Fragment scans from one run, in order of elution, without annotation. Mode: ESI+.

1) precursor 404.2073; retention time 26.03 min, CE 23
Major:
53.047 75.039 97.098 296.675 394.707

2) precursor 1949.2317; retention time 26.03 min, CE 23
Major:
153.005 199.766 209.707 222.643 600.621 1115.971 1245.431 1286.744 1325.896 1341.528 1405.550 1491.658

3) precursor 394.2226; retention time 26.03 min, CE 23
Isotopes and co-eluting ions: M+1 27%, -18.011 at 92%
Major:
63.968 101.901 125.884 206.923 236.243 377.414

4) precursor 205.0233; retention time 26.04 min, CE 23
Major:
205.023
Minor:
88.978 91.974 151.070

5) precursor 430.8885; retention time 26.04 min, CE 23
Major:
166.151 202.066 360.028 361.026

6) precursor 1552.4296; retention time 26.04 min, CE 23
Major:
165.436 170.169 231.328 255.297 258.412 291.248 298.808 419.534 509.868 537.393 649.143 1068.708 1279.007 1345.419

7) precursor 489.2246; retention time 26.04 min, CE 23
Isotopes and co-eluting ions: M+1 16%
Major:
489.225
Minor:
113.085 163.204 351.071 351.964

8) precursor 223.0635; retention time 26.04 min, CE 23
Major:
223.064
Minor:
72.020 188.858

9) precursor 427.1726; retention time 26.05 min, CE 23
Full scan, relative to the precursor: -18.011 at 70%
Major:
427.172
Minor:
99.090 131.871 197.041 213.869

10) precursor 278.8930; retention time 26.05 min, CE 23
Major:
86.079 159.020 214.010

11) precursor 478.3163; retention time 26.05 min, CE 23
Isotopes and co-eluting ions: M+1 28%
Major:
69.026 72.054 173.191 321.305 391.176 459.801

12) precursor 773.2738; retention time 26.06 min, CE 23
Major:
112.127 345.058 417.374 484.336 498.520

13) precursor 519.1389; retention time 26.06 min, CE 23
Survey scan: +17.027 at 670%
Major:
87.996 270.251 299.062 363.019

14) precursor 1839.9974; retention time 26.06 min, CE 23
Major:
150.166 171.621 275.971 550.894 629.281 794.261 1276.774 1354.840

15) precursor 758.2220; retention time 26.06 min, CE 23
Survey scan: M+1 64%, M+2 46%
Major:
281.051 299.062 355.070 359.029 415.037 429.089 503.106
Minor:
149.045 167.056 202.089 221.085 225.043 239.095 341.019

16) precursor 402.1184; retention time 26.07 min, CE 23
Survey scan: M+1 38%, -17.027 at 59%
Major:
88.978 114.980 262.866 390.860

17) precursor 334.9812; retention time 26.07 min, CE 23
Major:
84.935 104.979 205.024 222.084 267.916

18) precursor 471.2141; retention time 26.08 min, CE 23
Major:
471.215
Minor:
87.965 233.841 408.345

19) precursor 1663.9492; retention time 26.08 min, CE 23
Major:
406.088 483.099 607.816 613.895 1513.990

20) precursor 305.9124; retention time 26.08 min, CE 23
Major:
80.137 89.264 124.540 196.949 197.967 219.692

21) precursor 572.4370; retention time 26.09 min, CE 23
Major:
65.504 69.824 88.613 91.337 117.174 117.500 121.399 221.511 261.307 279.497 353.580 536.826

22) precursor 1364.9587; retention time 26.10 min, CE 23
Major:
377.121 484.490 915.115 1333.364

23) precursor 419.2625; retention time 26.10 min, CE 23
Major:
61.945 88.978 105.046 113.038 237.864

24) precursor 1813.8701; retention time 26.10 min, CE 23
Major:
152.440 182.193 187.947 192.339 194.871 217.287 227.940 283.056 484.092 1004.352

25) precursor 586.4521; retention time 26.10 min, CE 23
Major:
88.978 103.026 113.886 176.841 308.119 342.150 517.971

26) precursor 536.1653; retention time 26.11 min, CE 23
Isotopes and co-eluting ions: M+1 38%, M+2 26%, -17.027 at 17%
Major:
202.066 281.052 299.063 415.037 503.929
Minor:
60.019 120.076 142.051 188.145 196.850 257.829 271.843 452.120

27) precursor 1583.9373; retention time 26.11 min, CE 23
Major:
205.292 243.151 259.263 262.804 289.743 309.838 349.500 407.926 549.314 637.049

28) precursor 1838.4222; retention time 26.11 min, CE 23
Major:
157.513 161.208 175.358 175.427 182.961 200.550 209.718 272.771 323.139 415.273 513.273 985.279 995.384 1425.289

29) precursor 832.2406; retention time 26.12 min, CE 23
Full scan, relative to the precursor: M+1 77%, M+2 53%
Major:
355.070
Minor:
90.041 133.930 221.084 239.095 273.738 281.051 285.248 299.062 429.087 465.085 583.351 680.338

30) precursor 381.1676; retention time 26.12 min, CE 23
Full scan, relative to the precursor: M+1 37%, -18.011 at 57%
Major:
381.167
Minor:
74.898 97.960 179.225 193.031 200.180 202.066 244.152 312.860

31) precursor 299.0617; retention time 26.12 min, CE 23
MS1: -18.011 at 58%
Major:
73.916 128.999 133.117 225.128 299.062

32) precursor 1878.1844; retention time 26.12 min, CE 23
Major:
152.063 159.183 160.067 280.156 1399.353

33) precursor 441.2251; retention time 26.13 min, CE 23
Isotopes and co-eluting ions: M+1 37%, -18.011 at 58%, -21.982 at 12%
Major:
441.225
Minor:
52.058 71.053 109.864 111.856 166.028 232.033 350.944

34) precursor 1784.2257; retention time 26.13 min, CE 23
Major:
169.108 419.609 904.860

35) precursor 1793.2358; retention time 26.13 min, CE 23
Major:
151.318 168.526 231.455 256.665 279.954 493.031 552.304 736.987 1039.661 1757.153

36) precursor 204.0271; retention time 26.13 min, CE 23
Major:
204.027
Minor:
48.513 61.556 70.587 79.725 103.272 115.554 118.429 125.369

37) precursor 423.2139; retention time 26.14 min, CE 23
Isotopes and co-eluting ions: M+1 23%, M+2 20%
Major:
423.214
Minor:
66.882 104.077 227.039 230.143 244.161 354.181 415.252

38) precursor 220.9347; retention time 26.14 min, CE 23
Major:
88.978 90.977
Minor:
195.170

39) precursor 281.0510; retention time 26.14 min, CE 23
Major:
51.147 51.474 56.580 118.777 132.733 133.526 205.522 212.991 281.051

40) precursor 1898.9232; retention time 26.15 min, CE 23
Major:
197.760 199.015 201.466 278.965 360.677 440.023 1833.070

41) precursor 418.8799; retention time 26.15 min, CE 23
Major:
101.864 155.133 161.188 282.904

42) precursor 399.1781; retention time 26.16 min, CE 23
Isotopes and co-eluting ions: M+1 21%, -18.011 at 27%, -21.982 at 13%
Major:
399.178
Minor:
59.012 112.153 169.172 334.340 344.936

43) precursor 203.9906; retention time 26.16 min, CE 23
Major:
203.991
Minor:
86.023 88.978 116.147

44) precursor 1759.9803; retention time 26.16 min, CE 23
Major:
161.221 171.112 215.468 376.714 418.436 481.698 842.748 1030.797 1653.833

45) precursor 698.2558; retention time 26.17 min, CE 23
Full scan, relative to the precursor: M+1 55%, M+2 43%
Major:
92.007 225.043 239.095 295.104 369.121 466.901 603.441

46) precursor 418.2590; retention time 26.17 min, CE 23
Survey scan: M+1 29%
Major:
81.891 85.998 211.003 295.359

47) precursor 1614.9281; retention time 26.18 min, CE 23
Major:
150.377 202.089 290.594 296.863 328.290 420.743 818.898

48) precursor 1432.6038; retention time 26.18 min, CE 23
Major:
159.010 519.900 707.823 710.777

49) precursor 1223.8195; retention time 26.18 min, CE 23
Major:
149.057 228.901 436.852 579.691 776.619 905.764 1077.488 1147.421

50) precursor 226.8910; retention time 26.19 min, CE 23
Major:
80.092 86.913 104.028 189.909 201.055

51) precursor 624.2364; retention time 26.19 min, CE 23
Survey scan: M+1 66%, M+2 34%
Major:
70.048 288.065 407.941 423.141 512.949 583.972

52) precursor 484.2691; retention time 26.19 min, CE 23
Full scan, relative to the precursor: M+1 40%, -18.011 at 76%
Major:
198.004 199.023 213.200 484.274

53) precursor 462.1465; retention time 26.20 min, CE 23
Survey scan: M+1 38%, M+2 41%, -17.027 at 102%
Major:
77.076 78.936 196.245 212.980 289.769 324.936

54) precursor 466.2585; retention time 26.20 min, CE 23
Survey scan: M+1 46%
Major:
61.011 107.062 119.838 214.256 307.849 388.239 412.700

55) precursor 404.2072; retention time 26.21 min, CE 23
Major:
51.814 60.975 88.004 89.101 97.481 100.446 118.482 123.216 132.292 132.433 143.447 143.776 213.322 330.523

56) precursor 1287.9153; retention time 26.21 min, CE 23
Major:
458.111 518.026 604.812 807.067 957.276

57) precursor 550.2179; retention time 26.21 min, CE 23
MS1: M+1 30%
Major:
101.047 117.150 140.885 151.070 165.846 236.992 303.296 312.966 314.245 412.420 457.713

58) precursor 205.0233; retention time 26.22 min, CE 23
Major:
205.023
Minor:
88.978 176.993

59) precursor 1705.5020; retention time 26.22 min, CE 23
Major:
170.254 519.622 716.412 826.040 1181.062 1529.052

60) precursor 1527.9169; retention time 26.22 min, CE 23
Major:
154.673 202.089 220.663 223.485 898.901 904.824 1321.855

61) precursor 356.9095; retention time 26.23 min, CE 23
Major:
98.993 115.134 239.891 345.891

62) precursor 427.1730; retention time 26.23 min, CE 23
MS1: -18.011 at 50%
Major:
427.173
Minor:
62.896 63.962 113.032 169.007 187.175 301.346 315.388

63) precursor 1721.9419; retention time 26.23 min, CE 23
Major:
198.675 322.235 358.965 394.839 680.221 799.327 988.435 1556.343

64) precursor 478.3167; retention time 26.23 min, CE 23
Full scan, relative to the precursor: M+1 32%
Major:
63.029 158.152 159.209 303.143 321.233

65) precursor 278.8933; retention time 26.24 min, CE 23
Major:
56.920 80.079 167.120 249.735 268.191

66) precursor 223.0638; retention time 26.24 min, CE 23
Major:
223.064
Minor:
62.029 115.067 202.066

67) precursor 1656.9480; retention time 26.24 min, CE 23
Major:
156.010 219.814 267.131 360.796 1590.323

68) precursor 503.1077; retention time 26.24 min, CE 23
Major:
149.045 167.056 299.062 415.038
Minor:
53.999 63.957 77.970 281.052 350.391

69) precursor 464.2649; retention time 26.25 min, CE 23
Major:
88.950 95.116 112.912 202.066

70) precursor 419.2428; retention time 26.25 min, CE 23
Major:
92.879 126.962 151.895 229.085

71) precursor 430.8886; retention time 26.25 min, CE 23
Major:
130.026 137.904 141.892 265.129 266.247 359.029 360.028 361.028 364.103 416.951

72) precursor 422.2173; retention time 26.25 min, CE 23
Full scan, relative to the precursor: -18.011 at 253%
Major:
50.471 51.314 55.127 61.914 70.453 75.377 81.625 98.455 99.758 145.793 209.229 294.042 345.626

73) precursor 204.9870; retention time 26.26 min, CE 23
Major:
204.987
Minor:
79.893 88.978 118.930

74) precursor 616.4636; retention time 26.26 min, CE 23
Major:
88.978 203.085
Minor:
89.070 195.160 199.070 289.833 293.293 384.268

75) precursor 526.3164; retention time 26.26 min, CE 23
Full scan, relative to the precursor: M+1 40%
Major:
59.310 81.506 109.171 128.479 167.311 184.372 241.740 332.669 516.380

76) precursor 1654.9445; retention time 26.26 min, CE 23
Major:
150.978 186.865 202.604 240.644 303.714 507.124 591.982 603.297 636.420 654.081 794.719 1014.035

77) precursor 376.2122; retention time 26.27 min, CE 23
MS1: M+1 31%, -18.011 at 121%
Major:
59.011 71.894 79.056 80.973 88.978 234.071

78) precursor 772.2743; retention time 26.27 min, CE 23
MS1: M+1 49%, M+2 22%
Major:
217.123 221.084 239.096 386.684 594.636 626.869

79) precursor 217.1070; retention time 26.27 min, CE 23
Major:
155.070 217.106
Minor:
63.886

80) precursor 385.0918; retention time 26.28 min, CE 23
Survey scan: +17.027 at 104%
Major:
385.092
Minor:
76.880 107.068 107.073 120.151 147.994 207.788 267.169 367.331

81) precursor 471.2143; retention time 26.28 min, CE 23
Major:
471.214
Minor:
55.648 62.062 63.846 70.230 77.464 93.612 119.840 137.573 148.301 172.745 197.586 205.544 273.686

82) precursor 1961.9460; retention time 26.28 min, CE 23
Major:
157.060 159.072 166.118 240.081 261.481 269.091 849.427 1078.621

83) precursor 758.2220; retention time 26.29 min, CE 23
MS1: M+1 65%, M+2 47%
Major:
281.051 299.062 355.070 359.029 415.036 429.088 503.108
Minor:
81.962 167.056 221.085 225.044 239.096 295.104 641.906

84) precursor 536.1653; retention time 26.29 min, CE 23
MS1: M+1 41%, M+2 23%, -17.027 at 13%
Major:
201.763 231.779 240.958 281.051 299.062 415.034 473.920 503.107
Minor:
249.921 272.962

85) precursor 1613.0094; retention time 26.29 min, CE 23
Major:
153.691 192.844 205.683 273.019 276.663 290.246 548.900 676.574 746.118 817.902 1367.074

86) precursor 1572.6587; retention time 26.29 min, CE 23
Major:
161.983 179.952 203.071 222.815 251.868 280.514 281.140 284.754 578.352

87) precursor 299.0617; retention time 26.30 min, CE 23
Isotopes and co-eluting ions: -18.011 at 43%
Major:
51.934 74.881 269.063 299.062

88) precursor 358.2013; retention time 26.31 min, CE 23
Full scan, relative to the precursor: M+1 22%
Major:
77.971 103.141 112.121 115.046 149.182 226.114 278.124 317.030 324.775

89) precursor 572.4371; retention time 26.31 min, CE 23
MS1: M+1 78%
Major:
73.006 120.987 278.162 369.085

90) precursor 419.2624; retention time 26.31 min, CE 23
Major:
71.996 80.962 89.039 179.181 202.066 202.089 258.750

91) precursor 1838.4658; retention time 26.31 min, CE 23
Major:
197.823 1375.702

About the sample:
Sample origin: Homo sapiens
MS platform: Thermo Orbitrap Exploris 240
Treatment: HCMV infection (TB40/E-GFP)
Strain: HFF-hTERT fibroblasts
Time: 24 hours post infection
Material: cultured fibroblast cells
Sample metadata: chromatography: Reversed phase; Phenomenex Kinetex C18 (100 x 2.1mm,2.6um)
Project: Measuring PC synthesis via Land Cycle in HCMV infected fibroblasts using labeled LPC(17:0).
